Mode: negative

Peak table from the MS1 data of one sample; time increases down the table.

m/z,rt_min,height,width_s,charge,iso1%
338.046,6.09,8.5e4,27,-,-
512.090,6.09,4.4e4,26,-,-
154.058,6.10,5.4e5,28,-,-
193.024,6.10,3.6e5,36,-,-
141.020,6.10,1.8e5,7,-,-
233.155,6.10,7.8e4,13,-,-
683.115,6.10,5.8e4,42,-,-
377.035,6.10,5.4e4,37,-,-
372.039,6.10,5.0e4,9,-,-
537.055,6.10,4.0e4,24,-,-
335.027,6.12,7.4e4,43,-,-
148.044,6.12,2.9e5,25,-,-
235.035,6.12,1.5e5,37,-,-
163.018,6.12,1.1e5,15,-,-
149.035,6.12,7.9e4,27,-,-
162.970,6.12,7.8e4,27,-,-
325.019,6.12,5.5e4,29,-,-
398.059,6.12,5.3e4,13,-,-
179.020,6.12,4.9e4,9,-,-
233.040,6.12,4.2e4,4,-,-
407.100,6.12,3.9e4,7,-,-
250.146,6.12,3.8e4,9,-,-
405.030,6.14,9.5e4,40,-,-
336.035,6.14,6.9e4,30,-,-
484.095,6.15,9.5e4,15,-,-
181.012,6.15,7.4e4,25,-,-
313.005,6.15,7.1e4,28,-,-
127.999,6.15,4.8e4,63,-,-
391.054,6.15,4.6e4,27,-,-
233.043,6.15,4.3e4,4,-,-
437.039,6.15,4.2e4,40,-,-
397.044,6.15,4.2e4,25,-,-
343.030,6.17,7.0e4,34,-,-
129.025,6.17,1.5e5,12,-,-
406.045,6.17,1.2e5,28,-,-
163.032,6.17,1.0e5,9,-,-
402.109,6.17,6.2e4,36,-,-
137.941,6.17,4.3e4,6,-,-
173.071,6.17,4.2e4,6,-,-
577.086,6.20,6.4e4,22,-,-
